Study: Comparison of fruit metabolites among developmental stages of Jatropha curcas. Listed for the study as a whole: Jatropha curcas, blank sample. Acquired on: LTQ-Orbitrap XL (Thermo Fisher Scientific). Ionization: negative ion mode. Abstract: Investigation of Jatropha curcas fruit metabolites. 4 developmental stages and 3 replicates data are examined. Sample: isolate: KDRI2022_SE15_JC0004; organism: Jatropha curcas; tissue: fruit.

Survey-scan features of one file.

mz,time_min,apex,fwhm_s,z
325.183,36.39,8.3e4,36,-
1024.466,36.42,5.5e5,11,1
675.358,36.42,3.6e5,11,1
711.334,36.42,3.4e5,11,1
895.326,36.42,2.8e5,11,1
738.353,36.42,9.8e4,9,-
1109.599,36.42,7.8e4,9,1
719.484,36.45,1.4e5,103,-
749.531,36.53,3.5e5,146,1
687.576,36.53,1.3e5,94,-
683.463,36.53,1.2e5,95,-
337.205,36.53,8.7e4,50,-
407.219,36.62,9.3e4,33,-
251.066,36.71,2.3e5,12,-
251.064,36.71,9.9e4,15,-
251.082,36.71,9.8e4,12,-
431.133,36.71,8.5e4,13,-
251.085,36.71,7.7e4,8,-
539.125,36.73,4.9e5,13,1
314.066,36.73,2.1e5,13,1
723.117,36.73,2.0e5,10,1
852.257,36.73,1.6e5,10,1
475.033,36.73,1.1e5,15,-
297.076,36.76,2.9e5,13,1
251.075,36.76,1.6e5,17,-
251.079,36.76,1.2e5,12,-
545.253,36.76,9.9e4,8,-
685.312,36.76,9.1e4,13,1
236.105,36.79,1.0e5,8,-
531.280,36.90,2.5e5,10,1
299.128,36.90,1.4e5,12,-
1199.729,36.93,2.1e5,19,-
1247.750,36.93,9.3e4,14,1
1059.667,36.93,8.3e4,12,1
863.451,36.93,8.2e4,21,-
811.460,36.96,2.1e5,10,1
765.524,36.96,1.0e5,15,-
991.455,36.96,9.1e4,12,-
765.538,36.96,7.6e4,10,-
765.509,36.99,3.8e5,14,1
899.508,36.99,2.5e5,17,1
722.433,36.99,1.5e5,16,-
880.482,36.99,1.1e5,19,-
855.518,36.99,8.8e4,15,1
812.522,36.99,7.6e4,12,-
855.482,37.01,1.5e5,14,1
811.526,37.04,8.9e4,14,-
765.464,37.07,5.5e5,14,1
879.479,37.07,2.1e5,21,-
1200.732,37.07,1.3e5,19,-
895.453,37.07,1.1e5,19,1
830.488,37.10,1.7e5,19,-
1487.857,37.10,1.1e5,7,1
675.358,37.13,1.7e5,9,-
895.327,37.13,9.7e4,14,1
1024.466,37.16,1.9e5,11,1
711.335,37.16,9.8e4,9,-
394.107,37.22,6.6e5,249,-
309.206,37.22,3.4e5,13,1
266.964,37.22,1.1e5,28,-
439.933,37.22,1.1e5,23,-
264.967,37.25,1.3e5,30,-
723.437,37.25,8.7e4,24,-
699.216,37.28,9.0e4,111,-
570.067,37.39,6.6e5,657,-
209.055,37.39,1.1e5,44,-
721.429,37.42,9.0e4,14,-
115.004,37.45,8.3e4,23,-
531.279,37.48,2.7e5,11,1
311.222,37.48,1.3e5,19,-
535.266,37.57,1.1e5,19,-
350.109,37.57,8.6e4,46,-
540.329,37.60,3.7e5,32,-
566.344,37.63,3.0e5,32,1
569.073,37.72,2.5e5,521,-
541.332,37.75,9.6e4,28,-
1099.675,37.75,7.6e4,51,-
528.164,37.81,3.8e5,367,-
199.038,37.92,8.2e4,117,-
113.024,38.07,4.3e5,320,-
133.014,38.10,2.2e5,150,-
444.971,38.10,1.8e5,14,-
399.024,38.13,2.1e5,225,-
1135.654,38.13,1.3e5,62,-
380.975,38.13,1.2e5,16,-
222.956,38.16,6.0e5,1056,-
215.032,38.16,1.9e5,166,-
729.252,38.19,2.0e5,12,1
518.250,38.22,7.3e5,12,1
431.219,38.28,8.7e4,50,-
309.206,38.37,1.6e5,11,-
571.070,38.45,1.8e5,463,-
529.167,38.48,1.0e5,117,-
835.352,38.48,9.3e4,85,-
834.359,38.48,7.3e4,60,-
474.261,38.57,3.5e5,9,1
677.373,38.57,9.9e4,9,-
239.128,38.84,1.8e5,11,-
311.222,38.90,1.5e5,12,-
277.216,38.96,2.0e5,30,-
794.343,38.96,1.2e5,28,1
1148.692,39.04,8.2e4,35,-
293.175,39.13,1.7e5,11,-
533.295,39.22,3.6e5,11,1
572.064,39.22,1.3e5,255,1
384.078,39.28,1.5e5,80,-
401.021,39.31,1.5e5,80,-
112.985,39.34,7.8e4,76,-
723.378,39.37,3.3e5,11,1
833.356,39.37,1.5e5,241,-
339.199,39.37,1.1e5,53,-
438.930,39.40,5.4e5,528,-
442.924,39.43,3.4e5,376,-
395.110,39.43,1.2e5,186,-
411.097,39.43,9.4e4,58,-
481.256,39.46,8.3e4,27,-
309.206,39.52,4.3e5,12,1
304.112,39.60,4.0e5,840,-
129.019,39.63,7.5e4,78,-
1146.687,39.66,5.8e5,576,-
219.965,39.69,4.6e5,1058,-
133.014,39.69,1.8e5,9,-
266.964,39.69,1.0e5,28,-
350.097,39.72,2.4e5,572,-
199.036,39.75,7.6e4,69,-
350.108,39.84,7.7e4,76,-
593.271,39.87,3.2e5,12,1
533.295,39.87,2.4e5,11,1
566.344,40.08,1.3e5,34,1
405.267,40.08,1.0e5,34,-
1211.646,40.13,4.8e5,14,1
862.538,40.16,6.2e5,13,1
832.527,40.16,5.5e5,11,1
1082.506,40.16,3.8e5,11,1
925.533,40.16,2.5e5,14,1
832.503,40.16,1.2e5,12,1
699.378,40.25,3.6e5,12,1
485.281,40.28,6.4e5,37,1
699.217,40.37,8.6e4,60,-
825.385,40.49,1.0e5,12,1
279.232,40.49,1.0e5,14,-
441.930,40.52,1.3e5,50,-
865.416,40.61,1.1e5,19,1
527.284,40.61,1.0e5,9,-
449.311,40.64,7.8e4,11,-
552.283,40.64,7.5e4,21,-
549.282,40.78,6.2e5,12,1
733.274,40.78,5.2e5,12,1
576.301,40.78,1.5e5,12,1
1073.623,40.78,1.4e5,9,1
277.216,40.81,3.3e5,9,-
513.305,40.81,2.4e5,12,1
577.567,40.87,7.8e4,11,-
1099.678,40.93,8.2e4,12,-
133.014,40.96,1.7e5,217,-
445.234,40.96,1.5e5,28,1
199.036,41.02,8.3e4,72,-
494.968,41.05,1.1e5,18,-
430.972,41.11,9.1e4,16,-
208.063,41.22,2.2e5,754,-
520.266,41.25,6.9e5,17,1
699.378,41.25,2.5e5,14,1
967.550,41.25,1.3e5,26,1
476.277,41.31,3.8e5,12,1
255.232,41.37,3.2e5,30,-
1313.597,41.37,1.7e5,28,1
832.380,41.37,1.1e5,31,-
733.274,41.40,1.4e5,12,1
483.261,41.40,1.1e5,9,-
513.305,41.40,1.1e5,9,-
277.216,41.40,9.2e4,12,-
862.414,41.43,3.1e5,12,1
221.962,41.43,2.9e5,1072,-
997.584,41.43,2.2e5,12,1
549.282,41.43,2.1e5,10,1
381.231,41.43,9.0e4,37,-
291.196,41.54,8.7e4,9,-
311.222,41.63,1.8e5,14,1
562.313,41.63,1.7e5,18,1
293.211,41.75,6.4e5,9,1
1147.690,41.84,2.4e5,574,-
1321.646,41.84,2.1e5,387,-
431.243,41.84,8.7e4,7,-
409.235,41.95,4.0e5,48,-
699.205,41.95,1.3e5,125,-
264.967,41.98,1.1e5,11,-
199.035,41.98,7.4e4,48,-
410.238,42.13,8.8e4,48,-
1448.786,42.19,3.5e5,856,-
649.363,42.19,7.6e4,25,-
309.206,42.22,2.1e5,11,-
199.036,42.25,7.7e4,32,-
519.271,42.34,9.4e4,44,-
699.217,42.42,1.3e5,11,-
1450.792,42.45,1.6e5,513,-
720.488,42.45,1.5e5,381,-
475.245,42.63,1.2e5,11,-
788.377,42.66,1.4e5,11,1
1320.650,42.81,1.9e5,567,-
474.261,42.81,9.9e4,25,-
